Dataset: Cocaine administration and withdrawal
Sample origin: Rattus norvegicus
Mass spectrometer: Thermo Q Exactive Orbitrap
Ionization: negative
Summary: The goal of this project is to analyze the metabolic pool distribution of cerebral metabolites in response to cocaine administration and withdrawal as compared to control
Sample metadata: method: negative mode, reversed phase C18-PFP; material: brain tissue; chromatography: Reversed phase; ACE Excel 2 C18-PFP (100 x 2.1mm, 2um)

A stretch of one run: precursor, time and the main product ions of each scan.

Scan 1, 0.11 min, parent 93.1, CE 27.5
61.0,"5"|93.0,"1000"

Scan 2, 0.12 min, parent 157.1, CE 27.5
69.0,"6"|101.0,"6"|111.1,"37"|112.0,"14"|112.9,"112"|113.9,"5"|126.0,"13"|127.1,"8"|129.1,"10"|139.0,"94"|157.0,"1000"

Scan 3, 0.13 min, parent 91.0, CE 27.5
59.1,"66"|70.9,"93"|88.8,"25"|91.0,"1000"

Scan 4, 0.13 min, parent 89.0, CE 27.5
88.1,"84"|89.0,"1000"

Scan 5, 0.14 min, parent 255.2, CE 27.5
129.1,"30"|198.0,"34"|211.1,"118"|233.0,"25"|235.7,"124"|236.8,"1000"|238.1,"147"|241.1,"44"|245.1,"255"|246.7,"43"|247.3,"46"|255.2,"232"

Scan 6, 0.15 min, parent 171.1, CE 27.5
86.8,"13"|96.0,"14"|97.0,"18"|99.0,"16"|112.0,"7"|112.9,"7"|125.2,"28"|126.0,"53"|127.1,"324"|128.0,"16"|140.9,"8"|142.1,"17"|144.0,"26"|152.4,"25"|153.1,"75"|154.0,"40"|171.2,"1000"

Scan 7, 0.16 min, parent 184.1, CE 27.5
57.3,"78"|68.9,"172"|70.9,"53"|89.0,"495"|92.1,"46"|93.0,"96"|101.1,"119"|108.0,"101"|111.1,"79"|113.0,"52"|115.1,"75"|123.1,"141"|125.0,"45"|137.0,"63"|139.0,"1000"|140.3,"174"|141.0,"295"|152.9,"98"|154.9,"151"|163.0,"78"|164.9,"689"|166.3,"119"

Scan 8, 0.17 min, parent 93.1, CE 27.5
91.9,"47"|93.0,"1000"

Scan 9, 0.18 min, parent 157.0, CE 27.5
74.0,"6"|113.1,"63"|130.1,"6"|137.6,"23"|138.2,"12"|139.0,"78"|157.1,"1000"

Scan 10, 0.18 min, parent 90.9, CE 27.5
58.9,"50"|71.0,"93"|88.9,"37"|90.9,"1000"

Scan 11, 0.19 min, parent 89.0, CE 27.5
71.1,"6"|88.9,"1000"

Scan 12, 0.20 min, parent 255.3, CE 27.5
113.0,"22"|137.0,"69"|195.1,"25"|199.0,"20"|211.4,"158"|218.9,"30"|225.2,"25"|226.0,"33"|227.5,"24"|233.9,"46"|236.2,"241"|237.0,"1000"|237.9,"124"|242.0,"24"|245.9,"109"|247.0,"69"|255.3,"164"

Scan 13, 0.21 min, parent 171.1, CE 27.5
76.1,"10"|97.2,"21"|99.1,"9"|112.3,"11"|114.0,"11"|123.4,"18"|125.2,"63"|126.0,"104"|127.1,"316"|129.9,"7"|139.3,"26"|143.2,"9"|152.1,"28"|153.1,"194"|154.0,"23"|171.1,"1000"

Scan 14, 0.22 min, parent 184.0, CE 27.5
57.0,"98"|69.1,"50"|84.8,"43"|88.9,"577"|92.0,"90"|97.0,"104"|101.1,"243"|109.1,"63"|111.1,"43"|112.9,"202"|121.1,"95"|122.2,"100"|122.9,"35"|124.9,"72"|138.0,"45"|139.1,"1000"|139.9,"292"|141.1,"157"|152.9,"181"|154.9,"76"|165.1,"650"|166.1,"203"

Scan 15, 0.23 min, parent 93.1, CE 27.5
92.9,"1000"

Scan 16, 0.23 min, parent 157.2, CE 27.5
95.0,"14"|98.9,"13"|111.4,"37"|112.1,"18"|113.0,"120"|114.0,"10"|127.2,"10"|128.1,"8"|139.0,"37"|157.0,"1000"

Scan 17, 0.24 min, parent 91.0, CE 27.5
58.9,"53"|71.0,"81"|88.8,"46"|90.9,"1000"

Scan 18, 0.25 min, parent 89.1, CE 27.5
70.9,"7"|89.0,"1000"

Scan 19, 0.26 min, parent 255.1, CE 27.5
113.9,"28"|124.9,"66"|137.0,"26"|148.1,"29"|192.1,"52"|192.9,"53"|208.0,"36"|209.8,"101"|211.0,"160"|218.1,"25"|220.9,"29"|226.9,"42"|236.0,"94"|236.9,"1000"|237.9,"171"|238.8,"117"|240.2,"26"|244.8,"132"|246.4,"219"|255.4,"523"

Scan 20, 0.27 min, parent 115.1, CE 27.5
70.8,"22"|87.0,"9"|97.9,"5"|115.0,"1000"

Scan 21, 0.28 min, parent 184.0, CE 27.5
56.9,"135"|82.9,"166"|89.0,"363"|91.8,"62"|93.0,"128"|95.9,"82"|100.9,"166"|110.1,"144"|120.9,"94"|123.0,"64"|125.0,"206"|130.0,"82"|138.9,"1000"|140.1,"82"|141.0,"422"|142.1,"76"|153.2,"237"|154.1,"72"|155.1,"77"|165.0,"783"|165.9,"145"|166.9,"66"

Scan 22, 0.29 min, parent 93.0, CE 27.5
93.0,"1000"

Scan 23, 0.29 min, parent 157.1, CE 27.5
59.0,"7"|83.1,"8"|94.0,"5"|97.8,"14"|110.9,"24"|112.1,"12"|113.1,"66"|114.0,"12"|125.0,"7"|127.1,"7"|130.1,"5"|138.1,"17"|139.1,"58"|157.1,"1000"

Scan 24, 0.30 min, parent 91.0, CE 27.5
59.0,"45"|71.0,"76"|88.9,"20"|90.9,"1000"

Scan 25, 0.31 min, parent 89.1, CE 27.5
88.9,"1000"

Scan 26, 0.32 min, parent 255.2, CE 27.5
122.9,"24"|136.9,"42"|173.1,"20"|178.1,"28"|199.0,"20"|211.1,"143"|212.5,"57"|233.9,"49"|235.9,"94"|236.9,"1000"|238.0,"303"|239.1,"22"|245.1,"65"|246.0,"54"|246.8,"45"|247.6,"36"|255.3,"514"

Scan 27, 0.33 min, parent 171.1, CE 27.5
59.0,"7"|108.9,"10"|113.0,"27"|123.3,"13"|125.1,"150"|126.3,"18"|127.0,"302"|129.5,"18"|143.1,"34"|152.1,"46"|153.1,"185"|154.2,"31"|155.0,"7"|156.2,"30"|171.1,"1000"

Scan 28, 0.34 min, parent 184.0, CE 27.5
57.1,"37"|88.9,"568"|92.1,"46"|95.0,"40"|98.8,"78"|100.0,"45"|101.0,"65"|109.1,"84"|110.7,"131"|113.1,"128"|121.0,"50"|137.0,"46"|138.1,"111"|139.0,"1000"|140.0,"46"|141.2,"106"|152.3,"33"|153.3,"45"|154.9,"123"|165.1,"632"|166.4,"48"|167.0,"84"

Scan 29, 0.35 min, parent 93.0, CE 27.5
92.9,"1000"

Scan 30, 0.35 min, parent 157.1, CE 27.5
100.9,"19"|111.1,"17"|112.9,"91"|114.0,"5"|126.7,"19"|128.1,"8"|138.1,"5"|139.0,"27"|140.1,"6"|157.1,"1000"

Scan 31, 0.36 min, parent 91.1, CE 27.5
59.0,"55"|70.9,"65"|89.0,"33"|90.9,"1000"

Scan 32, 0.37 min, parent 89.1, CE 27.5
71.0,"8"|86.9,"5"|88.9,"1000"

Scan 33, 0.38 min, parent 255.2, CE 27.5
113.0,"21"|140.1,"43"|142.9,"34"|180.1,"49"|200.9,"37"|210.8,"152"|220.0,"23"|232.5,"67"|236.1,"257"|236.9,"1000"|237.9,"112"|246.3,"241"|246.9,"106"|255.0,"205"

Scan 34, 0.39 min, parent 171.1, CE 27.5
71.0,"8"|85.0,"14"|101.9,"7"|109.2,"12"|111.1,"18"|113.3,"11"|122.9,"15"|124.1,"6"|124.9,"80"|127.1,"235"|128.0,"22"|143.0,"18"|152.0,"38"|153.1,"123"|154.0,"10"|154.9,"11"|171.1,"1000"

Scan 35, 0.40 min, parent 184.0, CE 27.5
56.7,"20"|69.0,"111"|85.1,"33"|89.0,"547"|91.4,"34"|93.9,"63"|101.1,"70"|108.9,"34"|122.8,"84"|125.0,"132"|133.1,"23"|138.9,"1000"|139.9,"101"|142.9,"57"|153.4,"53"|154.0,"45"|155.0,"65"|156.3,"66"|165.0,"422"|165.8,"108"|168.0,"44"|174.8,"137"

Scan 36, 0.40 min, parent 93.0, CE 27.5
92.9,"1000"

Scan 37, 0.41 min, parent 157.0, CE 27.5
95.1,"14"|111.9,"16"|113.0,"52"|129.1,"13"|137.8,"18"|138.9,"37"|157.0,"1000"

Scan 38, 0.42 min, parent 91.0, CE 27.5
59.0,"61"|70.9,"101"|88.8,"33"|90.9,"1000"

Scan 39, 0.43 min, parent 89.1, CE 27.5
88.2,"115"|88.9,"1000"

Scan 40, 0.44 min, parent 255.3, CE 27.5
143.2,"57"|148.2,"69"|193.0,"127"|199.0,"21"|210.3,"62"|211.1,"41"|222.9,"36"|224.1,"81"|232.8,"25"|234.1,"27"|236.0,"193"|237.0,"1000"|238.1,"196"|245.1,"31"|246.8,"115"|255.3,"282"

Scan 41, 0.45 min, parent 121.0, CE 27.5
77.0,"31"|93.0,"9"|100.9,"6"|121.0,"1000"

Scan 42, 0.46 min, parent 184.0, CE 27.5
57.0,"86"|69.0,"50"|89.0,"778"|90.6,"54"|96.7,"35"|108.9,"246"|113.1,"156"|122.9,"29"|127.1,"48"|132.9,"29"|138.9,"1000"|139.9,"324"|145.2,"50"|152.1,"67"|152.9,"38"|154.6,"120"|155.2,"166"|165.1,"633"|166.0,"148"|167.0,"95"|168.2,"51"|182.4,"33"

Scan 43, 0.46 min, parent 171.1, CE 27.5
75.0,"19"|98.0,"13"|100.9,"11"|107.9,"17"|109.3,"25"|124.2,"20"|125.3,"116"|126.0,"28"|127.1,"332"|128.1,"47"|138.9,"7"|140.0,"15"|143.0,"52"|144.2,"12"|152.0,"54"|153.2,"160"|171.1,"1000"

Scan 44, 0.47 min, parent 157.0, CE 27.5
59.1,"9"|95.0,"9"|98.9,"11"|100.1,"6"|110.9,"13"|112.0,"24"|113.1,"127"|115.0,"6"|127.1,"10"|128.1,"15"|129.1,"27"|139.1,"102"|157.1,"1000"

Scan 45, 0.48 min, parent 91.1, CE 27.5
58.9,"62"|71.0,"62"|89.0,"27"|90.9,"1000"

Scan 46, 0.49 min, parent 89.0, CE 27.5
88.0,"46"|89.0,"1000"

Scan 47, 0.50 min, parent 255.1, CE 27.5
109.9,"39"|135.1,"28"|154.2,"32"|177.2,"24"|191.8,"24"|192.6,"26"|199.1,"35"|210.1,"44"|211.1,"179"|212.0,"85"|233.0,"54"|235.8,"163"|236.8,"1000"|237.7,"148"|245.2,"187"|246.1,"93"|255.4,"269"

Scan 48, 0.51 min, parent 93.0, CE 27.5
61.0,"6"|92.9,"1000"

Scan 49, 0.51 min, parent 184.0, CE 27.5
57.1,"96"|69.1,"85"|89.0,"408"|92.0,"66"|100.8,"45"|109.2,"163"|123.1,"31"|125.9,"105"|135.0,"32"|136.9,"36"|139.1,"1000"|140.0,"168"|153.0,"42"|155.1,"82"|157.0,"39"|165.1,"530"|167.2,"79"|167.8,"126"

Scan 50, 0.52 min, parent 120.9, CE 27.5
76.9,"21"|100.9,"8"|121.0,"1000"

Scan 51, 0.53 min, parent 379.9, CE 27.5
159.0,"136"|264.0,"27"|282.0,"1000"|283.1,"73"|292.0,"30"|334.8,"51"|336.0,"103"|360.9,"41"|362.1,"171"|363.0,"41"

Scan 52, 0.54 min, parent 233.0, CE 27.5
126.9,"22"|144.9,"1000"|171.0,"196"|214.9,"57"

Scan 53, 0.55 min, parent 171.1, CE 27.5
126.9,"1000"|171.2,"26"

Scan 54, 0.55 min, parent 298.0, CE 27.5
140.0,"26"|157.0,"284"|236.1,"228"|280.0,"1000"

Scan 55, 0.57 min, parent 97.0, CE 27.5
79.0,"10"|97.0,"1000"

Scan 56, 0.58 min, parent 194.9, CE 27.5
96.9,"56"|177.0,"1000"

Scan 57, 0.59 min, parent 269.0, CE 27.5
171.0,"1000"|251.0,"33"

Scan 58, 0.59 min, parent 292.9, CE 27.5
194.8,"1000"

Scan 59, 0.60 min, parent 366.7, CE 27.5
269.0,"1000"

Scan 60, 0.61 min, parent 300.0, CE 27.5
96.9,"515"|181.0,"32"|184.0,"47"|198.9,"1000"|201.0,"55"|264.1,"103"|282.0,"852"

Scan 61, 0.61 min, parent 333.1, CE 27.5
152.9,"1000"|154.0,"23"|171.0,"21"|241.1,"631"|242.0,"32"

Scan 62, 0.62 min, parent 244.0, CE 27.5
96.9,"1000"|146.0,"168"|168.1,"33"|180.3,"32"|181.7,"894"|198.7,"143"|199.7,"604"

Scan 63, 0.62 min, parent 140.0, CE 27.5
78.9,"1000"|139.9,"415"
